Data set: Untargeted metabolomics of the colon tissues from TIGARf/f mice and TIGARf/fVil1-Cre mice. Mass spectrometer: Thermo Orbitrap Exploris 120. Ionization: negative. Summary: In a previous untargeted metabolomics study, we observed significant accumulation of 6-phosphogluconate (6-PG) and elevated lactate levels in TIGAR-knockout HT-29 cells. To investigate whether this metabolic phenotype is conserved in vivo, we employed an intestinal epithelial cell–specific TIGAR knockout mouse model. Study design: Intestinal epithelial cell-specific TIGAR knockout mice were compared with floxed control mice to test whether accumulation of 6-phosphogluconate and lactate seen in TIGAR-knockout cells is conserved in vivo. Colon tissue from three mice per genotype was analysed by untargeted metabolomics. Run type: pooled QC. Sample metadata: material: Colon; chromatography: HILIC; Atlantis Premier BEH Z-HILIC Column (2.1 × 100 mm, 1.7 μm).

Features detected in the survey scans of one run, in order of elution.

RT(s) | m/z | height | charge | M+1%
314 | 245.1143 | 6.3e5 | - | -
314 | 278.0517 | 5.4e5 | - | -
314 | 84.0455 | 5.1e5 | - | -
314 | 418.0013 | 5.0e5 | - | -
314 | 331.0549 | 8.4e5 | - | -
314 | 204.0513 | 8.2e5 | - | -
314 | 172.0615 | 4.6e5 | - | -
315 | 592.1219 | 1.9e6 | 1 | 26
315 | 100.0404 | 6.5e5 | - | -
315 | 75.0088 | 3.8e6 | - | -
315 | 580.1218 | 2.9e6 | 1 | 20
315 | 442.0730 | 8.9e5 | - | -
315 | 111.0088 | 4.0e6 | 1 | 6
315 | 114.0197 | 3.8e6 | - | -
315 | 578.1242 | 1.2e6 | - | -
315 | 428.0573 | 1.0e6 | - | -
315 | 541.1173 | 9.9e5 | 1 | 23
315 | 335.0749 | 8.1e5 | - | -
315 | 958.1284 | 6.1e5 | - | -
315 | 569.0654 | 6.1e5 | - | -
315 | 373.9637 | 4.7e5 | - | -
315 | 70.0298 | 4.1e5 | - | -
316 | 936.1469 | 1.7e6 | 1 | 41
316 | 287.0498 | 1.4e6 | - | -
316 | 548.0868 | 1.3e6 | - | -
316 | 280.0495 | 8.5e5 | - | -
316 | 135.0299 | 6.5e5 | - | -
316 | 132.0258 | 5.7e5 | - | -
316 | 255.0722 | 4.2e5 | - | -
316 | 795.1393 | 2.5e6 | 1 | 43
316 | 432.5762 | 1.9e6 | - | -
316 | 817.1212 | 1.2e6 | 1 | 29
316 | 203.0822 | 7.8e5 | - | -
316 | 425.0802 | 5.0e5 | - | -
316 | 273.0556 | 5.0e5 | - | -
316 | 270.0290 | 4.4e5 | - | -
316 | 248.9688 | 4.2e5 | - | -
316 | 134.0472 | 1.0e6 | - | -
316 | 673.0913 | 9.7e5 | 1 | 21
316 | 232.0826 | 7.9e5 | - | -
316 | 684.0835 | 5.5e5 | - | -
317 | 129.0194 | 2.6e6 | - | -
317 | 96.9696 | 1.1e6 | - | -
317 | 231.0986 | 8.2e5 | - | -
317 | 159.0299 | 4.1e5 | - | -
317 | 282.0384 | 4.0e6 | 1 | 13
317 | 112.0517 | 2.2e6 | - | -
317 | 831.1374 | 1.9e6 | 1 | 37
317 | 73.5673 | 1.2e6 | - | -
317 | 993.6561 | 1.1e6 | 2 | 84
317 | 448.1028 | 9.5e5 | - | -
317 | 650.2147 | 5.9e5 | 1 | 43
317 | 556.0838 | 4.4e5 | - | -
317 | 118.9986 | 4.1e5 | - | -
317 | 809.1549 | 4.2e6 | 1 | 39
317 | 403.5551 | 3.1e6 | - | -
317 | 272.0446 | 1.4e6 | - | -
317 | 687.1069 | 1.1e6 | - | -
317 | 272.0542 | 8.3e5 | - | -
318 | 203.0866 | 3.3e6 | - | -
318 | 808.1185 | 2.6e6 | 1 | 22
318 | 253.0500 | 2.3e6 | - | -
318 | 246.9918 | 1.5e6 | - | -
318 | 847.1104 | 7.7e5 | - | -
318 | 119.0350 | 7.3e5 | - | -
318 | 201.0710 | 2.0e6 | - | -
318 | 231.0623 | 1.8e6 | - | -
318 | 147.0429 | 1.5e6 | - | -
318 | 866.1598 | 6.1e5 | - | -
318 | 129.0324 | 4.5e5 | - | -
318 | 116.0354 | 4.2e5 | - | -
318 | 404.0569 | 9.9e5 | - | -
318 | 331.0550 | 8.7e5 | - | -
318 | 679.3219 | 7.0e5 | - | -
318 | 238.0391 | 5.5e5 | - | -
318 | 168.0278 | 2.8e6 | - | -
318 | 442.0730 | 1.7e6 | - | -
318 | 100.9336 | 9.3e5 | - | -
318 | 337.0630 | 7.3e5 | - | -
319 | 301.0654 | 4.2e6 | 1 | 13
319 | 261.0728 | 2.5e6 | 1 | 13
319 | 96.9696 | 2.0e6 | - | -
319 | 241.0119 | 1.4e6 | - | -
319 | 214.0722 | 9.0e5 | - | -
319 | 330.0766 | 7.4e5 | - | -
319 | 464.0546 | 5.1e5 | - | -
319 | 272.7319 | 4.5e5 | - | -
319 | 458.0470 | 4.1e5 | - | -
319 | 262.0392 | 7.6e5 | - | -
319 | 273.3457 | 4.4e5 | - | -
319 | 597.0739 | 4.9e6 | 1 | 23
319 | 353.0038 | 7.2e5 | - | -
319 | 336.0009 | 5.8e5 | - | -
319 | 71.0139 | 5.0e6 | - | -
319 | 428.0572 | 3.2e6 | - | -
319 | 569.0654 | 2.0e6 | 1 | 25
319 | 72.0091 | 8.0e5 | - | -
319 | 207.0146 | 8.0e5 | - | -
319 | 585.0396 | 7.9e5 | - | -
319 | 306.0289 | 7.6e5 | - | -
319 | 280.0132 | 6.3e5 | - | -
319 | 450.0391 | 5.7e5 | - | -
319 | 505.0057 | 5.0e5 | - | -
319 | 220.9761 | 4.5e5 | - | -
320 | 133.0273 | 9.6e5 | - | -
320 | 614.1239 | 8.7e5 | - | -
320 | 777.2072 | 8.4e5 | - | -
320 | 444.0310 | 8.1e5 | - | -
320 | 321.9853 | 7.8e5 | - | -
320 | 288.0531 | 7.2e5 | - | -
320 | 678.8206 | 7.0e5 | - | -
320 | 608.1711 | 5.3e5 | - | -
320 | 724.0850 | 4.8e5 | - | -
320 | 89.0244 | 3.7e6 | - | -
320 | 105.0193 | 3.4e6 | - | -
320 | 89.0437 | 1.7e6 | - | -
320 | 269.0878 | 1.1e6 | - | -
320 | 116.0071 | 8.7e5 | - | -
320 | 156.0666 | 7.4e5 | - | -
320 | 303.0236 | 6.0e5 | - | -
320 | 115.9207 | 5.6e5 | - | -
320 | 98.0248 | 5.4e5 | - | -
320 | 248.9689 | 4.3e5 | - | -
320 | 259.0130 | 4.2e5 | - | -
320 | 200.0564 | 4.1e6 | - | -
320 | 124.0074 | 4.0e6 | - | -
320 | 133.0143 | 2.8e6 | 1 | 6
320 | 163.0248 | 1.9e6 | - | -
320 | 365.0179 | 1.2e6 | - | -
320 | 143.9758 | 6.7e5 | - | -
320 | 320.9875 | 4.3e5 | - | -
320 | 363.0371 | 4.7e6 | 1 | 12
320 | 362.0406 | 1.4e6 | 1 | 13
320 | 504.0770 | 7.4e5 | - | -
320 | 243.0623 | 6.4e5 | - | -
320 | 367.0685 | 5.5e5 | - | -
321 | 124.0074 | 4.5e6 | - | -
321 | 193.0354 | 4.2e6 | - | -
321 | 307.1147 | 3.6e6 | 1 | 12
321 | 636.1991 | 9.1e5 | - | -
321 | 309.0317 | 8.4e5 | - | -
321 | 72.9931 | 7.7e5 | - | -
321 | 357.1033 | 4.9e5 | - | -
321 | 265.0831 | 4.5e5 | - | -
321 | 111.0088 | 4.8e6 | - | -
321 | 105.0194 | 3.2e6 | - | -
321 | 113.0244 | 1.0e6 | - | -
321 | 131.0350 | 8.7e5 | - | -
321 | 125.9653 | 5.4e5 | - | -
321 | 346.9869 | 4.1e5 | - | -
321 | 174.0408 | 3.4e6 | - | -
321 | 74.0247 | 1.0e6 | - | -
321 | 331.0137 | 6.0e5 | - | -
322 | 168.9894 | 1.2e6 | - | -
322 | 280.1038 | 4.5e5 | - | -
322 | 89.0244 | 3.4e6 | - | -
322 | 225.0993 | 1.1e6 | - | -
322 | 154.0122 | 4.7e5 | - | -
322 | 87.0088 | 1.3e6 | - | -
322 | 274.1045 | 8.9e5 | - | -
322 | 156.0303 | 6.5e5 | - | -
323 | 179.0561 | 1.2e6 | 1 | 8
323 | 287.9818 | 5.0e5 | - | -
323 | 133.0143 | 2.4e6 | - | -
323 | 170.0459 | 2.0e6 | 1 | 8
323 | 112.0517 | 1.9e6 | - | -
323 | 144.0667 | 7.9e5 | - | -
323 | 89.0244 | 3.3e6 | - | -
323 | 171.0064 | 7.2e5 | - | -
323 | 345.0099 | 5.2e5 | 1 | 22
323 | 217.0030 | 5.0e5 | - | -
323 | 217.0078 | 4.4e5 | - | -
323 | 114.0197 | 3.9e6 | - | -
324 | 201.0255 | 6.4e5 | - | -
324 | 156.0666 | 5.8e5 | - | -
324 | 117.0194 | 4.0e6 | - | -
324 | 156.0303 | 2.2e6 | - | -
324 | 141.0170 | 1.8e6 | 1 | 6
325 | 112.0404 | 6.4e5 | - | -
325 | 83.0251 | 6.3e5 | - | -
325 | 377.1131 | 1.3e6 | 1 | 15
325 | 156.0303 | 2.4e6 | 1 | 8
325 | 112.0517 | 1.9e6 | - | -
325 | 78.9590 | 1.9e6 | - | -
325 | 141.0169 | 1.8e6 | - | -
325 | 161.0455 | 4.1e5 | - | -
326 | 253.0500 | 5.2e5 | - | -
326 | 96.9696 | 4.9e5 | - | -
326 | 78.9590 | 4.1e6 | - | -
326 | 105.0193 | 3.2e6 | - | -
326 | 334.1257 | 2.0e6 | 1 | 14
326 | 239.0343 | 1.4e6 | 1 | 7
326 | 170.0459 | 1.3e6 | - | -
326 | 504.0772 | 9.1e5 | 1 | 18
326 | 363.0377 | 4.6e5 | 1 | 14
326 | 349.0577 | 4.4e5 | - | -
326 | 111.0088 | 2.7e6 | 1 | 7
326 | 304.1151 | 8.1e5 | - | -
327 | 105.0193 | 4.9e6 | 1 | 5
327 | 506.1391 | 5.1e5 | 1 | 16
327 | 99.0088 | 4.3e6 | - | -
327 | 177.0041 | 6.6e5 | - | -
327 | 365.0015 | 5.3e5 | - | -
327 | 101.0244 | 9.4e5 | - | -
327 | 196.8948 | 9.4e5 | - | -
328 | 541.0353 | 5.6e5 | 1 | 18
328 | 112.0517 | 1.8e6 | 1 | 7
328 | 351.1191 | 4.1e5 | - | -
328 | 160.0615 | 4.0e6 | 1 | 7
328 | 89.0244 | 3.0e6 | - | -
328 | 156.0303 | 1.7e6 | - | -
328 | 133.0143 | 1.2e6 | - | -
328 | 145.0142 | 9.9e5 | - | -
328 | 142.0510 | 6.0e5 | - | -
328 | 182.0435 | 4.5e5 | - | -
329 | 115.0037 | 2.1e6 | - | -
329 | 165.0405 | 9.5e5 | - | -
329 | 273.9661 | 7.8e5 | - | -
329 | 337.0777 | 5.3e5 | 1 | 15
329 | 231.9921 | 5.3e5 | - | -
329 | 116.0717 | 4.9e5 | - | -
329 | 89.0244 | 3.4e6 | - | -
329 | 114.0197 | 4.8e6 | - | -
329 | 101.0244 | 2.7e6 | - | -
329 | 272.0888 | 1.2e6 | 1 | 14
329 | 180.8999 | 5.7e5 | - | -
330 | 114.0197 | 1.8e6 | - | -
330 | 382.0999 | 1.7e6 | 1 | 17
330 | 441.0689 | 4.5e5 | - | -
330 | 361.0171 | 4.3e5 | - | -
330 | 240.0184 | 8.6e5 | - | -
330 | 364.9495 | 8.0e5 | - | -
330 | 400.9706 | 4.6e5 | - | -
330 | 229.0119 | 2.5e6 | - | -
330 | 196.8949 | 2.2e6 | - | -
330 | 112.0517 | 1.7e6 | - | -
330 | 250.9727 | 1.0e6 | - | -
330 | 390.0357 | 1.0e6 | 1 | 18
330 | 298.0239 | 1.0e6 | - | -
330 | 366.9651 | 8.5e5 | - | -
330 | 800.0699 | 6.9e5 | 1 | 21
330 | 410.0458 | 5.5e5 | - | -
331 | 252.0184 | 1.2e6 | 1 | 10
331 | 472.0624 | 1.1e6 | - | -
331 | 271.9315 | 6.5e5 | 1 | 21
331 | 365.0014 | 6.3e5 | - | -
331 | 363.0325 | 4.5e5 | - | -
331 | 409.0427 | 4.7e6 | - | -
331 | 391.0320 | 3.6e6 | 1 | 14
331 | 519.0534 | 3.3e6 | 1 | 16
331 | 152.0023 | 1.8e6 | - | -
331 | 74.0329 | 1.3e6 | - | -
331 | 408.0463 | 1.1e6 | - | -
331 | 258.0384 | 1.9e6 | 1 | 9
331 | 401.0250 | 1.6e6 | 1 | 10
331 | 210.0078 | 7.0e5 | - | -
331 | 209.0303 | 4.3e5 | - | -
332 | 382.5498 | 7.4e5 | - | -
332 | 182.0129 | 4.4e5 | - | -
332 | 314.0188 | 2.3e6 | 1 | 12
332 | 517.0377 | 2.1e6 | 1 | 15
332 | 695.0867 | 2.0e6 | 1 | 22
332 | 369.0212 | 1.5e6 | - | -
332 | 577.0589 | 8.8e5 | 1 | 17
332 | 191.0197 | 4.1e6 | - | -
332 | 101.0244 | 3.5e6 | - | -
332 | 663.0481 | 3.2e6 | 1 | 25
332 | 75.0088 | 1.6e6 | - | -
332 | 211.0013 | 1.2e6 | - | -
332 | 203.0866 | 1.1e6 | - | -
332 | 470.0467 | 1.1e6 | - | -
332 | 328.9372 | 9.1e5 | - | -
332 | 954.1211 | 8.3e5 | 1 | 39
332 | 242.0340 | 7.8e5 | - | -
332 | 348.0363 | 6.0e5 | - | -
332 | 563.0686 | 5.4e5 | - | -
332 | 303.0353 | 4.3e5 | 2 | 50
332 | 544.0388 | 4.3e5 | - | -
332 | 558.0644 | 3.7e6 | 1 | 17
332 | 145.0143 | 1.7e6 | 1 | 9
332 | 141.0169 | 1.3e6 | - | -
332 | 426.0109 | 9.2e5 | - | -
332 | 380.9445 | 8.2e5 | - | -
332 | 494.0466 | 7.2e5 | 1 | 17
332 | 225.0074 | 6.2e5 | - | -
332 | 402.9945 | 5.2e5 | - | -
332 | 126.0032 | 4.3e5 | - | -
332 | 269.9160 | 4.2e5 | 1 | 23
333 | 399.0095 | 4.9e6 | 1 | 11
333 | 268.9160 | 3.4e6 | - | -
333 | 628.0561 | 2.6e6 | 1 | 19
333 | 248.9571 | 1.2e6 | - | -
333 | 367.0684 | 9.7e5 | - | -
333 | 111.0200 | 9.1e5 | - | -
333 | 106.9809 | 5.6e5 | - | -
333 | 253.0500 | 4.6e5 | - | -
333 | 365.9897 | 4.1e5 | - | -
333 | 302.5335 | 2.2e6 | 1 | 10
333 | 644.0301 | 7.2e5 | 1 | 22
333 | 79.9573 | 7.0e5 | - | -
333 | 400.9579 | 7.4e5 | - | -
334 | 377.0122 | 6.9e5 | - | -
334 | 148.0332 | 6.6e5 | - | -
334 | 201.0255 | 6.4e5 | - | -
334 | 88.9880 | 6.2e5 | - | -
334 | 437.0334 | 1.9e6 | 1 | 15
334 | 413.0250 | 9.5e5 | - | -
334 | 133.0143 | 1.7e6 | - | -
334 | 168.9911 | 1.5e6 | - | -
334 | 137.0342 | 7.9e5 | - | -
334 | 456.9923 | 6.5e5 | - | -
335 | 89.0244 | 4.9e6 | - | -
335 | 508.0707 | 8.0e5 | - | -
335 | 306.9399 | 8.0e5 | - | -
335 | 172.9547 | 5.7e5 | - | -
335 | 113.0245 | 5.1e5 | - | -
335 | 116.9286 | 5.1e5 | - | -
335 | 199.0013 | 4.1e5 | - | -
335 | 87.0451 | 3.1e6 | 1 | 5
335 | 141.0170 | 1.4e6 | 1 | 6
335 | 325.0307 | 6.5e5 | - | -
335 | 79.9573 | 5.3e5 | - | -
335 | 544.0837 | 9.0e5 | 1 | 26
335 | 530.0680 | 7.1e5 | 1 | 20
335 | 80.9649 | 6.3e5 | - | -
335 | 103.0401 | 5.6e5 | - | -
335 | 323.1461 | 5.3e5 | 1 | 30
335 | 752.1318 | 5.3e5 | - | -
335 | 407.0271 | 3.6e6 | 1 | 15
335 | 379.0321 | 3.3e6 | 1 | 10
335 | 351.0371 | 2.8e6 | 1 | 14
335 | 425.0375 | 2.4e6 | 1 | 15
335 | 362.0407 | 2.1e6 | 1 | 17
335 | 307.0478 | 1.9e6 | - | -
335 | 426.0108 | 1.7e6 | 1 | 11
335 | 274.1045 | 1.2e6 | 1 | 13
335 | 569.0802 | 1.1e6 | 1 | 26
335 | 406.0306 | 9.7e5 | - | -
335 | 167.9795 | 8.6e5 | - | -
335 | 378.0356 | 8.0e5 | - | -
335 | 350.0407 | 7.9e5 | - | -
335 | 279.0527 | 6.7e5 | - | -
335 | 424.0410 | 6.3e5 | - | -
335 | 306.0515 | 5.2e5 | - | -
335 | 337.0555 | 4.5e5 | - | -
335 | 404.0137 | 4.5e5 | - | -
336 | 459.0305 | 2.0e6 | - | -
336 | 79.9573 | 1.3e6 | - | -
336 | 106.9809 | 9.8e5 | - | -
336 | 85.0295 | 9.7e5 | - | -
336 | 550.0716 | 4.9e5 | - | -
336 | 136.0074 | 4.2e6 | - | -
336 | 158.9254 | 1.8e6 | - | -
336 | 133.0143 | 1.8e6 | - | -
336 | 217.9799 | 1.5e6 | - | -
336 | 80.9652 | 1.3e6 | - | -
336 | 239.9618 | 1.0e6 | - | -
336 | 342.0494 | 8.9e5 | - | -
336 | 313.0443 | 7.6e5 | - | -
336 | 440.0267 | 6.6e5 | - | -
336 | 254.0340 | 6.6e5 | - | -
336 | 607.0215 | 6.3e5 | - | -
336 | 481.0498 | 5.5e5 | - | -
336 | 203.0865 | 1.5e6 | - | -
336 | 154.0180 | 1.2e6 | - | -
336 | 243.0187 | 7.8e5 | - | -
336 | 291.0529 | 5.4e5 | - | -
336 | 619.1044 | 5.6e5 | - | -
336 | 633.1201 | 5.6e5 | - | -
337 | 389.0849 | 3.0e6 | 1 | 16
337 | 339.9915 | 1.1e6 | - | -
337 | 138.9802 | 7.8e5 | - | -
337 | 312.9775 | 5.9e5 | - | -
337 | 509.0440 | 5.3e5 | - | -
337 | 375.0692 | 2.2e6 | 1 | 11
337 | 196.8948 | 2.0e6 | - | -
337 | 438.9816 | 1.0e6 | - | -
337 | 479.9482 | 8.1e5 | 1 | 19
337 | 230.0152 | 7.9e5 | - | -
337 | 663.0482 | 7.9e5 | 1 | 21
337 | 353.0720 | 6.2e5 | - | -
337 | 281.0878 | 6.0e5 | - | -
337 | 476.9369 | 5.7e5 | - | -
337 | 73.0295 | 5.0e5 | - | -
337 | 243.0192 | 8.5e5 | - | -
338 | 254.9912 | 2.3e6 | 1 | 7
338 | 429.0578 | 8.1e5 | - | -
338 | 445.0190 | 6.8e5 | - | -
338 | 350.9339 | 4.9e5 | - | -
338 | 296.0082 | 2.2e6 | 1 | 14
338 | 298.0239 | 1.7e6 | - | -
338 | 326.9888 | 1.1e6 | - | -
338 | 207.9921 | 4.2e5 | - | -
338 | 280.0133 | 8.0e5 | - | -
338 | 213.0075 | 6.9e5 | - | -
338 | 328.0345 | 5.9e5 | - | -
338 | 281.0211 | 4.4e5 | - | -
339 | 71.0139 | 2.8e6 | - | -
339 | 182.9969 | 8.3e5 | - | -
339 | 232.9025 | 6.2e5 | - | -
